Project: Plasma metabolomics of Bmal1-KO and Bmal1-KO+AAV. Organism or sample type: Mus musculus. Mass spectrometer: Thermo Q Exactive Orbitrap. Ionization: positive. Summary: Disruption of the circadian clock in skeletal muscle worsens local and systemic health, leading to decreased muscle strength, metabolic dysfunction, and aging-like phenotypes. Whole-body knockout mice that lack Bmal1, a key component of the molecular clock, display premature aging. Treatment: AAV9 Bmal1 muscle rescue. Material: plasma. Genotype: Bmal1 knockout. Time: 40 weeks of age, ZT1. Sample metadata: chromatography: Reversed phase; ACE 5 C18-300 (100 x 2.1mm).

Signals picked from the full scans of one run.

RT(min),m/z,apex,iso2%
1.53,165.091,1.2e5,-
1.53,269.074,4.5e5,-
1.53,169.122,1.9e5,-
1.53,285.048,1.6e5,-
1.53,167.106,1.5e5,-
1.53,363.186,1.2e5,-
1.53,203.066,1.2e5,-
1.53,123.080,1.2e5,-
1.53,141.127,1.2e5,-
1.53,199.068,4.6e5,-
1.53,369.101,4.2e5,-
1.53,244.165,3.3e5,-
1.53,187.107,2.1e5,-
1.53,159.065,1.4e5,-
1.54,324.121,5.4e5,-
1.54,215.041,1.3e5,-
1.54,178.090,1.2e5,-
1.54,230.149,1.6e5,-
1.54,144.957,1.6e5,-
1.54,182.097,2.2e5,-
1.54,70.013,1.7e5,-
1.54,271.091,1.5e5,-
1.55,151.048,1.5e5,-
1.55,219.079,9.3e5,-
1.55,144.101,4.1e5,-
1.57,274.139,2.6e5,-
1.57,220.129,1.7e5,-
1.57,119.082,1.6e5,-
1.57,152.028,1.5e5,-
1.57,130.050,8.8e5,-
1.57,232.117,2.4e5,-
1.57,134.081,2.4e5,-
1.57,176.055,2.4e5,-
1.57,101.071,2.1e5,-
1.57,88.076,1.7e5,-
1.57,136.531,1.7e5,-
1.58,125.023,3.0e5,-
1.58,155.045,3.3e5,-
1.58,355.124,2.9e5,-
1.58,179.045,2.3e5,-
1.58,148.079,1.9e5,-
1.59,209.055,8.8e5,-
1.59,267.058,8.4e5,-
1.59,256.081,2.7e5,-
1.59,171.534,2.4e5,-
1.59,124.039,1.8e5,-
1.59,185.055,1.6e5,-
1.60,131.081,7.0e5,-
1.60,233.058,1.8e5,-
1.60,111.081,1.6e5,-
1.61,153.063,6.5e5,-
1.62,212.102,1.5e5,-
1.62,187.144,4.5e5,-
1.63,129.052,6.3e5,-
1.63,318.128,2.5e5,-
1.63,156.042,6.2e5,-
1.63,150.077,1.4e5,-
1.64,201.123,1.7e5,-
1.65,244.128,2.4e5,-
1.65,202.107,1.4e5,-
1.65,131.034,4.7e5,-
1.66,171.026,2.1e5,-
1.66,256.128,4.7e5,-
1.67,154.097,3.0e5,-
1.67,164.068,1.7e5,-
1.67,100.040,2.1e5,-
1.68,142.086,6.0e5,-
1.68,137.026,3.9e5,-
1.68,159.008,3.1e5,-
1.68,119.016,1.9e5,-
1.69,113.024,2.5e5,-
1.69,157.047,2.3e5,-
1.69,155.081,1.9e5,-
1.69,205.050,1.2e5,-
1.69,229.045,9.4e5,-
1.69,251.027,2.0e5,-
1.70,117.055,2.8e5,-
1.71,90.526,9.0e5,-
1.71,99.531,6.0e5,-
1.71,263.171,2.4e5,-
1.71,141.065,1.4e5,-
1.72,210.075,3.5e5,-
1.72,124.052,1.6e5,-
1.73,182.985,5.0e5,-
1.73,184.985,2.5e5,-
1.73,217.129,2.1e5,-
1.73,130.008,3.2e5,-
1.73,143.959,2.0e5,-
1.73,171.992,1.1e5,-
1.74,487.177,5.8e5,-
1.74,282.048,2.1e5,-
1.74,148.060,8.3e5,-
1.74,266.074,5.8e5,-
1.74,383.152,4.9e5,-
1.74,509.159,4.3e5,-
1.74,138.055,2.4e5,-
1.74,170.042,1.9e5,-
1.74,136.036,1.5e5,-
1.74,139.963,1.4e5,-
1.74,129.055,1.2e5,-
1.75,198.087,1.7e5,-
1.75,211.105,1.9e5,-
1.76,348.069,5.7e5,-
1.77,158.002,3.3e5,-
1.77,131.034,4.2e5,-
1.77,128.951,3.0e5,-
1.77,203.138,1.2e5,-
1.77,312.110,4.0e5,-
1.78,176.164,1.5e5,-
1.78,235.104,1.2e5,-
1.79,226.081,2.8e5,-
1.80,261.071,3.7e5,-
1.80,243.060,1.2e5,-
1.80,162.058,2.2e5,-
1.81,115.039,2.8e5,-
1.81,155.031,7.7e5,-
1.82,210.087,6.6e5,-
1.82,201.123,1.8e5,-
1.82,286.139,1.3e5,-
1.82,158.117,4.2e5,-
1.83,117.026,1.9e5,-
1.83,258.144,7.9e5,-
1.83,100.040,7.6e5,-
1.83,174.007,1.5e5,-
1.84,72.045,1.5e5,-
1.84,129.066,1.0e6,-
1.84,174.123,5.0e5,-
1.84,130.017,1.4e5,-
1.85,146.117,6.5e5,-
1.85,279.106,1.4e5,-
1.85,167.021,1.4e5,-
1.85,231.061,1.2e5,-
1.85,215.066,6.2e5,-
1.85,274.139,4.3e5,-
1.85,230.149,1.7e5,-
1.86,255.058,1.4e5,-
1.87,120.024,3.6e5,-
1.87,161.969,2.1e5,-
1.88,233.076,2.2e5,-
1.88,257.146,1.6e5,-
1.89,172.040,6.5e5,5
1.89,162.076,5.9e5,-
1.89,184.058,2.2e5,-
1.89,120.065,2.0e5,-
1.89,195.115,1.2e5,-
1.89,83.022,2.0e5,-
1.90,86.060,1.4e5,-
1.90,162.967,1.2e5,-
1.92,242.113,2.4e5,-
1.92,148.096,1.7e5,-
1.95,127.039,3.7e5,-
1.95,232.087,3.0e5,-
1.95,439.177,2.5e5,-
1.95,247.057,2.2e5,-
1.95,210.075,8.5e5,-
1.95,153.546,2.3e5,-
1.95,109.029,1.5e5,-
1.96,226.128,6.2e5,-
1.96,155.045,3.9e5,-
1.96,259.092,2.1e5,-
1.96,163.060,1.8e5,-
1.96,122.060,1.7e5,-
1.96,240.133,1.3e5,-
1.96,145.049,4.8e5,-
1.96,84.045,3.6e5,-
1.96,180.086,1.3e5,-
1.97,377.129,2.1e5,-
1.97,110.060,1.4e5,-
1.97,118.123,4.9e5,-
1.97,298.077,1.6e5,-
1.97,315.079,3.2e5,-
1.97,252.987,2.0e5,-
1.97,267.951,1.3e5,-
1.97,353.083,1.2e5,-
1.98,191.017,7.9e5,-
1.98,270.998,1.6e5,-
1.98,337.063,8.0e5,-
1.98,170.032,6.8e5,-
1.98,142.024,7.3e5,-
1.98,268.959,1.3e5,-
1.99,125.986,5.9e5,-
1.99,207.012,1.2e5,-
1.99,139.075,1.5e5,-
1.99,312.110,1.2e5,-
1.99,286.077,1.6e5,-
2.00,100.040,9.3e5,-
2.00,225.047,8.7e5,-
2.00,157.060,5.4e5,-
2.00,72.045,1.7e5,-
2.00,261.094,1.3e5,-
2.00,155.996,1.2e5,-
2.01,174.007,1.8e5,-
2.01,255.058,1.6e5,-
2.02,233.076,3.8e5,-
2.02,117.026,2.0e5,-
2.03,186.059,1.6e5,-
2.04,215.016,7.5e5,3
2.04,175.023,2.4e5,-
2.04,157.013,1.8e5,-
2.05,129.018,8.4e5,-
2.05,139.002,1.8e5,-
2.05,154.047,5.6e5,-
2.05,114.055,5.2e5,-
2.05,147.029,3.4e5,-
2.05,210.060,2.1e5,-
2.05,132.065,5.1e5,-
2.05,313.150,3.2e5,-
2.05,274.139,1.4e5,-
2.08,175.107,1.1e5,-
2.08,175.003,6.3e5,-
2.08,125.002,1.6e5,-
2.08,88.024,9.1e5,-
2.08,231.060,8.0e5,-
2.08,135.011,4.2e5,-
2.08,253.042,2.1e5,-
2.08,213.050,2.0e5,-
2.08,153.022,1.5e5,-
2.08,150.059,1.2e5,-
2.09,233.095,1.5e5,-
2.11,297.107,1.7e5,-
2.11,153.063,3.6e5,-
2.11,186.956,2.3e5,-
2.11,131.081,1.8e5,-
2.11,320.144,1.8e5,-
2.13,128.019,9.2e5,-
2.13,143.996,2.7e5,-
2.13,332.144,1.5e5,-
2.13,148.018,1.3e5,-
2.14,189.086,7.0e5,-
2.14,83.022,2.0e5,-
2.14,231.097,1.8e5,-
2.15,178.016,1.0e6,5
2.15,148.977,4.9e5,-
2.15,211.068,2.9e5,-
2.15,199.998,1.7e5,-
2.15,139.982,2.8e5,-
2.15,84.960,2.5e5,-
2.15,160.006,2.2e5,-
2.16,156.042,6.7e5,-
2.16,197.984,2.1e5,-
2.16,109.521,2.0e5,-
2.16,147.002,1.2e5,-
2.17,125.021,7.7e5,-
2.17,103.039,6.8e5,-
2.17,160.060,1.8e5,-
2.19,166.086,2.1e5,-
2.20,196.060,3.3e5,-
2.20,105.003,1.8e5,-
2.20,102.970,1.7e5,-
2.20,200.972,1.6e5,-
2.20,97.008,1.6e5,-
2.20,286.139,1.2e5,-
2.21,176.971,2.9e5,-
2.21,210.087,1.3e5,-
2.22,135.945,2.0e5,-
2.22,164.526,1.2e5,-
2.22,253.042,7.5e5,-
2.22,173.531,2.1e5,-
2.22,228.134,2.0e5,-
2.22,130.086,1.5e5,-
2.23,217.081,2.6e5,-
2.24,167.074,2.4e5,-
2.24,189.055,1.9e5,-
2.26,207.017,1.2e5,-
2.26,122.036,1.3e5,-
2.26,226.081,5.6e5,-
2.26,193.028,3.1e5,-
2.26,110.528,2.7e5,-
2.26,191.040,2.6e5,-
2.26,113.031,1.6e5,-
2.27,221.981,3.2e5,-
2.27,239.054,1.8e5,-
2.27,165.033,1.4e5,-
2.27,244.128,2.0e5,-
2.27,365.142,1.8e5,-
2.27,264.037,1.4e5,-
2.27,142.038,1.2e5,-
2.27,187.044,1.2e5,-
2.28,263.020,1.1e6,12
2.28,204.979,1.0e6,13
2.28,247.048,5.0e5,-
2.28,133.535,3.5e5,-
2.28,275.047,3.3e5,-
2.28,125.045,2.3e5,-
2.28,253.065,2.1e5,-
2.28,248.063,1.9e5,-
2.28,277.076,1.7e5,-
2.28,161.012,1.6e5,-
2.28,265.059,1.6e5,-
2.28,164.992,1.5e5,-
2.28,351.095,7.3e5,-
2.28,335.117,6.0e5,-
2.28,366.059,5.7e5,-
2.28,337.105,4.1e5,-
2.28,367.067,3.7e5,43
2.28,218.995,3.1e5,-
2.28,99.021,3.0e5,-
2.28,249.081,2.1e5,-
2.28,293.053,2.0e5,-
2.28,244.997,1.8e5,-
2.29,167.046,2.7e5,-
2.29,357.065,2.2e5,-
2.29,122.081,1.2e5,-
2.29,217.987,2.5e5,-
2.29,143.001,2.3e5,-
2.29,90.015,1.2e5,-
2.29,124.028,1.0e6,-
2.30,219.133,9.6e5,-
2.30,134.027,4.5e5,-
2.30,173.029,3.8e5,-
2.30,314.123,1.7e5,-
2.30,182.030,3.9e5,-
2.30,257.146,2.7e5,-
2.30,313.149,2.3e5,-
2.30,302.094,1.2e5,-
2.30,203.971,3.7e5,-
2.31,189.006,3.2e5,-
2.31,101.523,1.4e5,-
2.31,137.132,3.9e5,-
2.31,149.059,1.2e5,-
2.32,432.236,1.6e5,-
2.32,135.101,1.3e5,-
2.32,91.055,4.1e5,-
2.32,199.071,1.6e5,-
2.32,329.141,1.5e5,-
2.32,136.021,1.3e5,-
2.33,119.085,1.4e5,-
2.33,148.039,1.2e5,-
2.33,170.058,2.3e5,-
2.33,141.091,2.3e5,-
2.33,73.065,3.1e5,-
2.33,115.112,2.2e5,-
2.33,141.071,1.4e5,-
2.33,263.195,2.7e5,-
2.33,75.032,2.3e5,-
2.33,285.178,2.2e5,-
2.34,87.094,3.5e5,-
2.34,266.053,8.5e5,-
2.34,357.139,5.1e5,-
2.35,123.117,2.3e5,-
2.35,70.013,2.3e5,-
2.35,135.080,1.5e5,-
2.35,216.054,1.5e5,-
2.35,367.157,7.3e5,-
2.35,123.080,1.4e5,-
2.35,477.169,7.4e5,-
2.35,228.097,5.3e5,-
2.35,332.144,1.5e5,-
2.36,171.149,1.2e5,-
2.36,165.091,1.2e5,-
2.36,190.070,4.0e5,-
2.36,130.050,1.8e5,-
2.36,143.959,1.8e5,-
2.36,190.118,2.1e5,-
2.37,201.086,1.6e5,-
2.37,153.054,1.6e5,-
2.37,368.159,1.5e5,-
2.37,240.095,1.3e5,-
2.37,218.112,1.5e5,-
2.38,86.119,1.5e5,-
2.38,116.071,7.8e5,-
2.38,129.020,1.2e5,-
2.39,149.044,1.2e5,-
2.39,138.052,1.4e5,-
2.40,88.023,4.1e5,-
2.40,212.053,1.5e5,-
2.40,145.049,1.4e5,-
2.40,90.055,5.5e5,-
2.40,114.055,2.5e5,-
2.40,132.066,1.0e6,-
2.40,176.029,1.4e5,-
2.41,207.017,1.6e5,-
2.41,221.092,1.4e5,-
2.41,155.003,1.2e5,-
2.42,153.049,1.8e5,-
2.42,293.054,1.5e5,-
2.43,104.042,4.7e5,-
2.43,189.006,3.9e5,-
2.43,113.031,3.2e5,-
2.43,153.063,2.2e5,-
2.43,144.541,1.6e5,-
2.43,135.536,1.4e5,-
2.43,99.034,1.4e5,-
2.43,166.017,1.3e5,-
2.43,145.041,2.9e5,-
2.44,143.001,1.1e5,-
2.45,162.997,1.8e5,-
2.46,141.015,9.7e5,-
2.46,273.107,4.9e5,-
2.46,119.034,3.5e5,-
2.46,117.518,2.3e5,-
2.46,223.020,1.7e5,-
2.46,159.039,1.3e5,-
2.46,108.513,1.2e5,-
2.46,215.066,2.1e5,-
2.47,205.045,2.7e5,-
2.48,140.023,2.3e5,-
2.48,261.027,1.4e5,-
2.48,189.069,1.3e5,-
2.48,157.083,1.4e5,-
